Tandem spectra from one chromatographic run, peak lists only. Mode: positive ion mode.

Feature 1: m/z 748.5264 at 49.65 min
m/z 388.254 <100> / 361.254 <25> / 730.594 <21> / 184.029 <14> / 688.551 <10> / 689.550 <8> / 607.553 <5> / 388.990 <4>

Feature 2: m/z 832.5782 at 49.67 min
m/z 183.979 <100> / 772.578 <60> / 773.579 <22> / 648.573 <8> / 814.631 <8> / 771.590 <8> / 647.561 <7> / 649.649 <4> / 355.133 <4> / 813.692 <3>

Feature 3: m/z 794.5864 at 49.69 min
m/z 653.585 <100> / 184.003 <39> / 651.617 <32> / 652.613 <20> / 776.553 <16> / 735.603 <9> / 625.570 <8> / 185.024 <8> / 650.590 <5> / 611.530 <5>

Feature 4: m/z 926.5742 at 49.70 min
m/z 867.559 <100> / 908.745 <90> / 866.527 <58> / 809.744 <48> / 478.288 <29> / 614.421 <29> / 882.556 <26> / 743.750 <24> / 890.854 <23> / 759.543 <23> / 784.606 <21> / 605.594 <21> / 480.323 <20> / 770.457 <19> / 814.422 <18> / 700.592 <16> / 790.631 <15> / 708.803 <15>

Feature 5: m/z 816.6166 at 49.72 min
m/z 675.579 <100> / 631.631 <46> / 758.623 <34> / 183.974 <13> / 798.634 <8> / 630.574 <7> / 756.667 <6> / 629.654 <5> / 757.567 <3>

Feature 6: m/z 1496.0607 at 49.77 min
m/z 184.072 <100> / 1297.377 <14> / 185.076 <14> / 186.077 <12> / 1243.892 <6> / 124.999 <6> / 991.229 <6> / 412.165 <4> / 895.545 <4> / 830.875 <4> / 612.548 <4> / 1256.830 <4> / 311.737 <4> / 1018.890 <4> / 364.343 <4> / 964.496 <4> / 149.980 <3> / 112.053 <3>

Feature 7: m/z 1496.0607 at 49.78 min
m/z 732.611 <100> / 764.706 <61> / 762.675 <60> / 760.833 <52> / 734.654 <51> / 761.712 <49> / 735.634 <45> / 736.670 <37> / 748.784 <34> / 1437.122 <33> / 733.737 <32> / 763.821 <26> / 1130.023 <21> / 750.749 <15> / 846.835 <15> / 1001.704 <14> / 759.392 <13> / 1131.074 <12>

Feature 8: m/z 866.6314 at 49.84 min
m/z 681.633 <100> / 725.567 <30> / 848.656 <23> / 808.676 <18> / 184.002 <11> / 806.698 <10> / 807.614 <9> / 834.844 <3> / 610.416 <3> / 666.632 <3>

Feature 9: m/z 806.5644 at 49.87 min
m/z 184.053 <100> / 746.600 <45> / 747.598 <18> / 622.606 <5> / 745.635 <4> / 623.566 <3>

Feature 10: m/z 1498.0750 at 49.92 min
m/z 766.746 <100> / 732.635 <51> / 496.453 <17> / 740.978 <16> / 716.643 <15> / 746.733 <12> / 1118.555 <12> / 780.805 <12> / 915.792 <11> / 750.693 <9> / 1480.381 <8> / 733.487 <7> / 772.712 <7> / 759.882 <7> / 762.609 <7> / 784.835 <7> / 949.689 <7> / 745.680 <7>

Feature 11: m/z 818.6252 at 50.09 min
m/z 677.573 <100> / 760.605 <74> / 633.680 <58> / 184.025 <50> / 800.584 <27> / 649.568 <18> / 759.641 <17> / 676.624 <11> / 758.757 <10> / 747.696 <8> / 675.688 <6> / 780.593 <4> / 801.581 <4> / 632.626 <4> / 678.478 <3>

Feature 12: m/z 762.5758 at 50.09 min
m/z 184.073 <100> / 186.077 <38> / 185.076 <36> / 621.483 <23> / 164.008 <11> / 187.080 <9> / 120.966 <7> / 599.502 <6> / 124.999 <3> / 313.272 <3>

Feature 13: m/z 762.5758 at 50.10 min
m/z 719.488 <100> / 621.530 <97> / 183.988 <59> / 184.977 <25> / 185.989 <21> / 639.532 <6> / 186.972 <4>

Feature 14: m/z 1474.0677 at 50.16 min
m/z 716.457 <100> / 758.779 <49> / 742.711 <36> / 782.736 <28> / 759.698 <27> / 732.791 <27> / 760.907 <25> / 551.605 <22> / 1415.177 <21> / 1456.246 <21> / 991.799 <18> / 754.845 <16> / 757.761 <15> / 957.163 <15> / 1048.473 <13> / 571.779 <11> / 1441.753 <11> / 714.763 <11>

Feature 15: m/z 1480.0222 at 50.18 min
m/z 759.604 <100> / 721.597 <83> / 758.607 <65> / 760.671 <60> / 722.671 <52> / 720.640 <45> / 748.653 <35> / 732.620 <25> / 773.605 <22> / 1421.185 <21> / 774.686 <19> / 734.849 <12> / 943.691 <11> / 735.676 <8> / 706.603 <8> / 772.799 <8> / 746.843 <7> / 762.636 <7>

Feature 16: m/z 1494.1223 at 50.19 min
m/z 760.712 <100> / 734.702 <74> / 761.710 <70> / 759.701 <70> / 733.649 <65> / 735.677 <64> / 736.688 <26> / 762.688 <25> / 758.688 <24> / 732.666 <18> / 1435.217 <15> / 775.670 <11> / 748.738 <11> / 749.733 <11> / 774.738 <10> / 917.743 <8> / 773.685 <8> / 747.710 <7>

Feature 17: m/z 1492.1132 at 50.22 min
m/z 759.675 <100> / 733.638 <88> / 758.701 <60> / 732.646 <57> / 760.646 <56> / 734.632 <51> / 747.696 <15> / 773.686 <14> / 1433.226 <11> / 774.751 <8> / 772.712 <8> / 746.686 <7> / 748.729 <7> / 942.833 <6> / 916.786 <6> / 917.781 <4> / 941.815 <4> / 943.685 <4>

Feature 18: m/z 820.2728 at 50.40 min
m/z 184.036 <100> / 505.123 <55> / 743.291 <40> / 503.103 <27> / 761.568 <25> / 431.121 <23> / 281.040 <19> / 504.119 <19> / 802.705 <19> / 757.328 <19> / 429.115 <15> / 447.176 <14> / 283.058 <13> / 355.061 <12> / 430.151 <12> / 282.027 <10> / 742.639 <10> / 678.643 <10>

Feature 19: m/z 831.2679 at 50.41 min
m/z 647.497 <100> / 146.981 <72> / 184.072 <49> / 648.501 <42> / 625.516 <15> / 771.491 <14> / 339.288 <7> / 626.519 <6> / 772.496 <6> / 489.233 <3>

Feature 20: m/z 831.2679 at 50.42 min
m/z 771.569 <100> / 772.524 <46> / 647.531 <16> / 648.588 <8>

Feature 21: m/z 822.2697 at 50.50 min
m/z 184.022 <100> / 745.295 <45> / 804.672 <37> / 505.146 <36> / 762.702 <33> / 763.596 <26> / 637.601 <25> / 431.099 <24> / 759.305 <21> / 625.688 <20> / 507.191 <19> / 605.672 <18> / 432.194 <17> / 185.092 <17> / 506.154 <17> / 283.130 <15> / 639.542 <13> / 786.704 <12>

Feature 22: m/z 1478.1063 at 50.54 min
m/z 758.615 <100> / 720.580 <87> / 772.635 <14> / 734.645 <13> / 1419.163 <6> / 941.774 <6> / 903.647 <4>

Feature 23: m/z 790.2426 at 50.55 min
m/z 184.072 <100> / 355.068 <39> / 649.516 <34> / 237.078 <26> / 359.027 <20> / 299.060 <16> / 285.008 <14> / 341.017 <12> / 281.050 <11> / 149.044 <8> / 225.041 <5> / 223.063 <5> / 429.085 <5> / 605.551 <4> / 265.252 <4> / 95.085 <4> / 121.101 <3> / 93.069 <3>

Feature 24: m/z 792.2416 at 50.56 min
m/z 184.072 <100> / 237.078 <11> / 355.070 <11> / 651.527 <11> / 356.069 <6> / 299.063 <6> / 359.025 <6> / 357.066 <5> / 281.050 <5> / 185.076 <5> / 285.005 <4> / 341.018 <4> / 361.022 <4> / 105.853 <3> / 238.077 <3> / 347.163 <3> / 333.242 <3>

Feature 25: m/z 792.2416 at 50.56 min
m/z 651.622 <100> / 743.259 <73> / 505.221 <73> / 650.598 <39> / 504.120 <31> / 503.080 <30> / 757.227 <30> / 431.133 <23> / 742.596 <21> / 447.145 <16> / 281.092 <16> / 429.104 <15> / 184.026 <14> / 430.215 <12> / 357.162 <11> / 371.207 <11> / 521.179 <11> / 283.061 <11>

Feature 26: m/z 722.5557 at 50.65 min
m/z 184.072 <100> / 185.076 <23> / 186.076 <11> / 146.981 <6> / 124.999 <3>

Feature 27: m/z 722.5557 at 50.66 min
m/z 184.030 <100> / 598.568 <48> / 184.987 <33> / 186.024 <14> / 362.215 <8> / 597.669 <5>

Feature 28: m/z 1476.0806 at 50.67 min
m/z 758.661 <100> / 718.738 <70> / 942.730 <67> / 941.707 <58> / 759.735 <55> / 717.846 <31> / 732.713 <28> / 756.748 <27> / 744.658 <24> / 760.564 <17> / 720.598 <14> / 1416.977 <10> / 772.651 <9> / 755.735 <9> / 572.742 <8> / 743.586 <8> / 754.720 <7> / 916.911 <5>

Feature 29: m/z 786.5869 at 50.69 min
m/z 183.999 <100> / 184.986 <23> / 743.526 <12> / 645.542 <10> / 185.948 <8>

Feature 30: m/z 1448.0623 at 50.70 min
m/z 758.694 <100> / 690.702 <61> / 1389.286 <22> / 720.656 <21> / 772.799 <20> / 759.744 <18> / 941.957 <17> / 704.629 <15> / 1430.075 <14> / 716.700 <10> / 732.776 <9> / 691.471 <9> / 780.764 <8> / 813.100 <7> / 1376.326 <7> / 748.571 <7> / 650.689 <6> / 746.816 <6>

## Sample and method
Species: Mus musculus
MS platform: LTQ Orbitrap Velos Pro
Preparation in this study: Lung homogenized in ammonium bicarbonate; MPLEx chloroform/methanol extraction, lipid (organic) phase analysed by LC-MS/MS on LTQ Orbitrap Velos Pro, positive mode.
Study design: Lipidomics of mouse lung after infection with wild-type or mutant H7N9 influenza virus, compared with mock inoculation. Lungs were collected at 1, 2, 4 and 7 days after infection with about 5 biological replicates per group.
This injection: method: lipidomics LC-MS/MS positive mode, LTQ Orbitrap Velos Pro; time: 7 days; material: lung
Dataset: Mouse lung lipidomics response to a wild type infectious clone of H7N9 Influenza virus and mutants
